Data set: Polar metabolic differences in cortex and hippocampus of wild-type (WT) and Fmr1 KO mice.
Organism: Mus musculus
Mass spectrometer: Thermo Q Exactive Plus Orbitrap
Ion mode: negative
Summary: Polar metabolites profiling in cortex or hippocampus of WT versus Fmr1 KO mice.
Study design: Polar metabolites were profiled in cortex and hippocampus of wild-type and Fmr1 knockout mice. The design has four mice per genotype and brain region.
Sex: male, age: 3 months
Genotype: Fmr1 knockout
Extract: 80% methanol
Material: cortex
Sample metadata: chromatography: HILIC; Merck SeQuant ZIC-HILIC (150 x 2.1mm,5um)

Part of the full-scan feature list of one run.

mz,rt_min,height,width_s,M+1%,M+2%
102.055,0.21,5.3e5,13,-,-
94.979,0.23,1.3e6,10,-,-
132.056,0.23,6.7e5,6,-,-
107.035,0.33,1.3e6,7,-,-
83.024,0.33,1.0e6,6,-,-
109.039,0.33,8.0e5,16,-,-
91.029,0.33,4.3e5,10,-,-
112.050,0.38,9.2e5,19,-,-
102.055,0.38,4.9e5,6,-,-
94.979,0.42,1.4e6,10,-,-
132.056,0.42,6.1e5,15,-,-
83.024,0.55,6.5e5,19,-,-
102.055,0.59,5.3e5,35,-,-
94.979,0.62,1.3e6,10,-,-
76.969,0.62,5.3e5,15,-,-
89.023,0.77,1.2e6,9,-,-
132.056,0.77,7.8e5,13,-,-
83.024,0.77,6.1e5,7,-,-
107.035,0.79,1.2e6,12,-,-
132.056,0.84,6.1e5,4,-,-
89.023,0.86,1.2e6,7,-,-
83.024,0.86,7.2e5,13,5,-
94.979,0.89,1.3e6,7,-,-
132.056,0.91,5.2e5,12,-,-
106.040,0.98,2.3e6,10,-,-
94.979,1.01,1.3e6,19,-,-
89.023,1.01,1.3e6,13,-,-
112.050,1.01,9.4e5,71,-,-
76.969,1.06,4.8e5,9,-,-
93.033,1.08,1.3e6,77,-,-
132.056,1.11,4.0e5,7,-,-
102.055,1.15,5.1e5,16,-,-
76.969,1.20,4.5e5,7,-,-
107.035,1.23,7.7e5,12,-,-
94.979,1.30,1.3e6,19,-,-
806.547,1.40,7.6e5,16,48,17
834.531,1.42,3.8e6,10,52,17
885.551,1.42,2.2e6,17,50,14
416.761,1.42,1.2e6,9,49,-
857.520,1.42,5.7e5,17,55,17
473.283,1.42,4.8e5,7,29,5
106.040,1.45,3.1e6,26,-,-
107.035,1.45,1.1e6,17,-,-
83.024,1.45,7.1e5,26,-,-
132.056,1.45,6.3e5,23,-,-
145.051,1.45,5.4e5,13,7,-
788.548,1.45,4.7e5,13,45,87
766.542,1.45,4.5e5,19,48,13
374.245,1.49,1.7e6,10,24,3
938.484,1.52,8.5e5,11,95,-
734.914,1.52,6.2e5,11,80,-
820.572,1.52,5.1e5,30,44,-
771.932,1.54,2.1e6,11,81,-
339.200,1.57,6.6e5,27,-,-
101.944,1.59,4.1e6,11,-,-
283.264,1.59,8.2e6,26,20,2
303.233,1.59,1.6e6,19,23,3
917.480,1.61,7.8e7,11,93,-
255.233,1.61,1.4e7,23,18,-
916.473,1.61,8.2e6,11,88,-
931.495,1.61,4.4e6,13,103,-
101.999,1.61,3.7e6,7,-,-
311.169,1.61,2.0e6,19,18,4
102.056,1.61,1.9e6,11,-,-
325.184,1.61,1.4e6,24,21,5
89.023,1.61,1.3e6,32,-,-
903.465,1.61,1.3e6,13,85,-
101.998,1.61,1.2e6,4,-,-
281.249,1.61,1.1e6,24,19,6
265.148,1.61,1.1e6,16,13,5
102.111,1.61,8.2e5,10,-,-
611.317,1.62,1.3e6,11,90,-
930.486,1.64,4.0e5,17,130,-
599.321,1.64,4.9e6,23,-,-
102.000,1.66,3.4e6,10,-,-
297.153,1.66,9.5e5,17,-,-
101.942,1.68,1.3e6,10,-,-
227.201,1.68,9.5e5,17,19,-
925.475,1.68,4.2e5,11,86,-
619.289,1.69,4.8e6,22,-,-
600.324,1.69,1.5e6,23,-,-
568.268,1.69,1.1e6,23,34,7
597.305,1.69,7.7e5,23,-,-
199.170,1.73,2.0e6,13,15,-
571.289,1.73,1.7e6,26,29,6
620.293,1.74,1.6e6,22,-,-
89.023,1.78,1.2e6,7,-,-
171.138,1.80,7.3e5,13,13,-
731.697,1.80,7.1e5,10,99,-
556.326,1.80,5.8e5,23,-,-
315.196,1.80,5.0e5,12,26,-
351.218,1.81,1.3e6,12,-,-
333.207,1.81,7.0e5,12,-,-
722.353,1.83,2.7e6,17,110,-
157.122,1.85,1.2e7,10,11,-
93.033,1.85,1.3e6,26,-,-
406.148,1.88,4.2e5,11,19,10
143.107,1.92,1.2e6,10,8,-
353.233,1.93,4.6e5,11,26,-
94.979,1.95,1.1e6,26,-,-
242.176,1.97,7.9e5,7,15,-
514.284,2.00,6.8e5,9,28,4
707.678,2.02,5.6e6,6,120,-
106.040,2.02,3.3e6,13,6,-
107.035,2.02,1.3e6,6,-,-
78.706,2.02,1.1e6,7,-,-
132.056,2.02,7.3e5,20,-,-
717.021,2.02,6.2e5,6,85,-
145.051,2.02,6.0e5,6,-,-
83.024,2.02,6.0e5,29,-,-
109.039,2.02,6.0e5,22,-,-
625.039,2.03,2.5e6,4,42,-
624.789,2.03,2.0e6,4,87,-
699.006,2.03,1.2e6,4,88,-
632.047,2.03,7.1e5,5,42,-
631.796,2.03,5.9e5,5,87,-
369.228,2.03,4.9e5,13,-,-
708.350,2.04,6.6e7,6,104,-
717.693,2.04,8.3e6,6,111,-
78.744,2.04,3.5e6,6,12,-
78.781,2.04,2.2e6,6,-,-
78.743,2.04,1.0e6,6,10,-
78.818,2.04,1.0e6,6,-,-
285.126,2.04,8.5e5,5,18,-
78.780,2.04,6.6e5,4,-,-
129.091,2.04,5.6e5,7,-,-
833.387,2.04,5.1e5,7,127,-
708.619,2.04,5.0e5,6,65,-
290.088,2.04,4.8e5,6,14,-
713.681,2.04,4.4e5,7,119,-
79.782,2.04,4.3e5,6,-,-
604.035,2.05,8.0e6,4,37,-
603.784,2.05,6.9e6,4,83,-
614.537,2.05,6.2e6,4,39,-
614.286,2.05,5.4e6,4,87,-
621.545,2.05,1.8e6,4,44,-
621.294,2.05,1.5e6,5,89,-
610.792,2.05,1.3e6,4,100,-
237.124,2.05,1.1e6,6,12,-
603.532,2.05,6.4e5,4,-,-
603.281,2.05,6.2e5,4,-,-
614.033,2.05,4.5e5,4,-,-
581.184,2.05,4.0e5,7,24,10
805.381,2.07,2.1e6,6,111,-
819.385,2.07,1.6e6,6,109,-
611.042,2.07,1.4e6,4,38,-
115.075,2.07,1.0e6,7,-,-
815.060,2.07,5.4e5,6,75,-
236.092,2.07,4.9e5,6,15,-
202.108,2.07,4.8e5,6,-,-
89.023,2.14,1.3e6,44,-,-
132.056,2.31,5.1e5,7,-,-
166.053,2.34,7.6e5,12,-,-
106.040,2.46,2.5e6,7,6,-
107.035,2.46,8.8e5,6,-,-
83.024,2.46,5.6e5,13,-,-
109.039,2.46,4.7e5,36,6,-
76.969,2.53,4.2e5,39,-,-
106.040,2.60,1.6e6,9,-,-
106.040,2.70,1.5e6,7,-,-
89.023,2.80,1.3e6,30,-,-
132.056,2.84,5.1e5,6,-,-
83.024,2.84,4.9e5,23,-,-
166.053,2.89,7.4e5,7,-,-
106.040,2.94,2.1e6,19,-,-
94.979,2.96,1.1e6,68,-,-
125.034,2.99,1.4e6,27,6,-
166.053,2.99,7.5e5,4,-,-
107.035,2.99,7.1e5,14,-,-
241.083,3.01,4.5e5,22,10,3
121.040,3.06,3.5e6,20,7,-
190.054,3.06,4.5e5,54,-,-
166.053,3.23,8.3e5,10,-,-
83.024,3.25,4.9e5,6,-,-
94.979,3.27,1.0e6,20,-,-
111.019,3.42,4.9e5,9,-,-
166.053,3.44,8.0e5,65,-,-
107.035,3.49,4.8e5,6,6,-
76.969,3.49,4.4e5,26,-,-
111.019,3.52,7.8e5,6,-,-
94.979,3.57,1.1e6,10,-,-
135.049,3.71,6.5e5,9,-,-
102.055,3.71,5.7e5,106,-,-
106.040,3.76,2.6e6,16,-,-
83.024,3.76,7.7e5,10,-,-
111.019,3.78,1.4e6,16,-,-
112.050,3.83,1.3e6,84,-,-
109.039,3.83,6.1e5,24,-,-
191.082,3.85,4.1e5,29,12,-
135.043,3.88,4.7e5,12,-,-
112.050,3.90,1.1e6,6,-,-
76.969,3.93,4.0e5,12,-,-
111.019,3.97,2.1e6,19,4,-
107.035,3.97,1.2e6,34,-,-
135.043,3.97,6.9e5,6,-,-
112.050,4.02,9.7e5,6,-,-
135.043,4.05,8.5e5,4,6,-
102.055,4.05,5.6e5,7,-,-
540.176,4.09,1.4e6,23,-,-
541.173,4.10,5.9e6,23,23,4
134.046,4.12,4.8e7,29,6,-
266.089,4.12,1.1e6,24,-,-
533.187,4.12,2.8e6,23,24,-
288.071,4.14,7.0e5,36,-,-
192.033,4.16,5.0e5,34,8,5
87.007,4.16,4.6e5,10,-,-
309.113,4.19,4.1e5,50,13,6
217.119,4.21,4.7e5,32,-,-
218.103,4.33,9.6e6,49,10,-
189.033,4.33,6.4e5,30,-,-
94.979,4.38,1.1e6,52,-,-
87.007,4.40,1.2e6,22,3,-
106.040,4.45,1.7e6,10,-,-
76.969,4.50,4.3e5,6,-,-
89.023,4.52,1.4e6,82,-,-
166.053,4.52,8.2e5,23,-,-
112.050,4.64,1.6e6,49,-,-
102.055,4.64,6.4e5,42,-,-
88.039,4.64,4.6e5,25,-,-
462.173,4.72,7.4e5,17,20,4
106.040,4.79,1.6e6,13,5,-
166.053,4.79,7.2e5,6,-,-
132.056,4.79,4.0e5,7,7,-
93.033,4.84,1.6e6,343,-,-
166.017,4.86,1.5e7,23,5,4
89.023,4.86,2.2e6,16,-,-
164.071,4.88,4.0e6,19,11,1
410.088,4.88,8.4e5,19,16,-
102.055,4.88,7.4e5,9,5,-
244.065,4.88,4.1e5,22,-,-
408.141,4.91,4.4e5,16,21,-
265.044,4.91,4.3e5,26,9,-
243.062,4.91,3.7e6,23,-,-
111.019,4.93,1.4e7,24,4,1
487.132,4.93,1.7e6,18,19,-
279.039,4.93,6.9e5,26,-,-
494.122,4.93,4.3e5,22,-,-
495.118,4.94,1.7e6,22,20,-
181.050,4.96,2.5e6,22,10,-
89.023,4.98,9.8e6,4,7,-
425.120,4.98,7.0e5,17,-,-
196.028,4.98,6.1e5,22,7,5
178.017,5.05,1.1e7,22,6,4
94.979,5.05,1.2e6,29,-,-
166.053,5.05,7.2e5,10,-,-
89.023,5.08,4.7e7,7,-,-
341.080,5.08,1.5e6,15,-,-
112.050,5.10,9.1e5,4,-,-
112.050,5.15,1.2e6,4,-,-
102.055,5.15,7.5e5,7,-,-
379.101,5.20,6.7e5,14,-,-
94.979,5.22,1.2e6,6,-,-
103.039,5.22,5.3e5,30,-,-
160.061,5.24,7.6e5,30,7,-
188.060,5.24,6.9e5,17,-,-
135.030,5.27,1.4e7,20,6,-
293.052,5.27,9.0e5,14,12,1
146.081,5.27,9.0e5,16,6,-
91.039,5.27,4.4e5,20,-,-
189.057,5.29,2.9e6,17,6,-
112.050,5.29,9.4e5,6,-,-
89.020,5.29,9.2e5,14,-,-
92.024,5.29,6.5e5,20,-,-
157.012,5.31,6.5e5,21,-,-
88.995,5.31,4.3e5,14,-,-
89.050,5.34,4.1e5,16,-,-
128.034,5.34,4.0e5,11,-,-
270.975,5.38,1.2e6,21,-,-
288.986,5.38,6.4e5,21,-,-
89.023,5.41,1.8e8,13,0,1
90.026,5.41,6.3e6,24,3,-
130.086,5.41,4.7e6,24,-,-
221.012,5.41,8.0e5,17,-,-
87.007,5.41,7.8e5,26,-,-
187.041,5.43,4.7e7,18,7,1
186.045,5.43,1.2e7,18,2,28
128.034,5.43,1.5e6,6,-,-
89.026,5.46,1.4e6,13,-,-
166.053,5.46,7.5e5,60,-,-
89.027,5.48,6.2e5,6,-,-
88.996,5.48,4.3e5,17,-,-
365.091,5.50,5.1e5,16,18,3
106.040,5.53,2.1e6,6,-,-
89.023,5.55,1.8e8,11,-,-
94.979,5.55,1.5e6,6,-,-
112.050,5.55,1.1e6,13,-,-
76.969,5.57,4.9e5,9,-,-
107.035,5.60,5.1e5,4,-,-
217.082,5.67,1.9e6,27,9,1
112.050,5.69,9.7e5,23,-,-
130.086,5.72,3.1e6,16,-,-
169.017,5.74,1.5e6,19,-,-
268.071,5.75,5.4e5,23,-,-
267.074,5.76,5.0e7,21,11,1
135.030,5.76,1.3e7,24,-,-
90.026,5.76,9.6e5,11,-,-
102.055,5.76,7.1e5,11,-,-
92.024,5.76,6.2e5,13,-,-
543.140,5.76,5.5e5,23,-,-
289.055,5.76,4.9e5,31,12,-
535.155,5.77,3.2e6,19,23,5
330.069,5.77,6.1e5,17,14,-
557.137,5.79,9.0e5,26,-,-
89.023,5.81,2.3e7,7,-,-
128.034,5.81,5.8e6,26,-,-
94.979,5.84,1.6e6,17,-,-
106.040,5.88,9.8e5,10,-,-
148.043,5.88,9.3e5,17,7,-
89.023,5.91,2.1e7,9,-,-
111.019,5.91,5.4e5,20,-,-
155.009,5.93,4.7e5,19,-,-
94.979,5.96,1.8e6,7,-,-
76.969,5.96,7.1e5,23,-,-
187.072,5.98,3.7e6,22,8,-
203.082,5.98,2.7e6,19,12,-
199.072,6.03,5.6e5,20,-,-
177.033,6.03,5.1e5,22,-,-
89.023,6.05,1.7e7,12,4,-
76.969,6.08,7.9e5,4,-,-
146.045,6.10,2.7e6,22,6,-
112.050,6.12,9.3e5,10,-,-
377.049,6.17,4.4e5,30,14,3
106.980,6.17,4.2e5,9,-,-
89.023,6.22,1.5e7,7,-,-
242.078,6.22,2.9e6,19,10,1
189.040,6.22,1.6e6,23,-,-
119.034,6.22,1.2e6,20,5,25
79.956,6.22,6.3e5,10,-,-
94.979,6.27,3.3e6,16,-,-
124.990,6.29,2.9e7,22,2,5
185.021,6.29,7.9e6,30,5,1
112.050,6.29,9.8e5,6,5,-
102.055,6.29,7.4e5,46,-,-
79.956,6.29,6.8e5,13,-,-
272.972,6.29,5.2e5,14,4,-
90.026,6.29,4.9e5,66,-,-
317.018,6.29,4.1e5,21,-,-
89.023,6.36,1.4e7,12,-,-
94.979,6.36,3.4e6,33,-,-
106.040,6.36,7.7e5,17,-,-
166.053,6.39,7.5e5,30,-,-
163.060,6.39,7.3e5,20,8,-
243.062,6.48,1.3e6,17,-,-
89.023,6.53,1.2e7,7,-,-
112.050,6.53,7.8e5,13,-,-
116.071,6.61,2.4e6,20,6,-
151.025,6.63,1.2e7,19,6,-
173.056,6.63,9.1e5,17,8,-
112.050,6.63,7.7e5,6,-,-
267.074,6.68,1.7e6,3,12,-
135.030,6.68,6.9e5,6,-,-
166.053,6.73,6.3e5,13,-,-
89.023,6.75,9.9e6,12,-,-
129.018,6.77,1.6e6,98,6,-
282.085,6.80,4.7e6,19,11,1
191.019,6.80,1.2e6,42,-,-
114.055,6.87,1.8e6,20,5,-
172.957,6.89,5.1e5,59,-,-
166.053,6.92,5.9e5,10,-,-
106.040,6.94,6.0e5,7,-,-
89.023,6.99,1.0e7,7,-,-
180.066,7.01,5.5e6,17,9,-
142.998,7.01,8.2e5,22,7,-
112.050,7.01,8.1e5,7,-,-
102.055,7.01,7.9e5,66,6,-
212.023,7.04,4.7e5,16,-,-
196.028,7.04,4.0e5,27,-,-
94.979,7.06,2.5e6,27,-,-
151.060,7.06,7.2e5,17,5,-
76.969,7.09,9.6e5,94,-,-
89.023,7.11,8.9e6,11,-,-
383.114,7.18,8.9e5,16,15,1
101.023,7.18,7.2e5,22,5,-
89.023,7.23,8.8e6,10,-,-
173.092,7.23,1.0e6,16,8,-
116.070,7.23,4.6e5,6,-,-
112.050,7.25,7.8e5,11,-,-
106.040,7.28,7.2e5,7,-,-
166.053,7.30,5.1e5,40,-,-
327.057,7.30,4.7e5,17,15,-
135.029,7.32,1.5e7,19,0,1
136.032,7.32,6.7e5,19,-,-
111.019,7.40,7.7e5,19,5,-
287.052,7.40,1.1e6,17,11,2
572.081,7.42,3.3e6,22,19,5
116.070,7.42,4.0e5,4,-,-
89.023,7.44,7.8e6,7,-,-
94.979,7.49,2.4e6,37,-,-
96.968,7.49,8.6e5,10,-,-
245.043,7.50,9.2e6,15,7,-
167.020,7.52,8.8e5,16,6,-
78.958,7.52,6.3e5,10,-,-
89.023,7.57,6.8e6,4,-,-
199.001,7.57,1.1e6,17,5,-
211.001,7.57,7.4e5,15,-,-
166.974,7.57,6.7e5,19,4,-
96.968,7.59,1.0e6,10,-,-
189.003,7.59,4.1e5,27,-,-
348.087,7.62,4.4e5,20,15,-
87.007,7.69,5.7e5,19,-,-
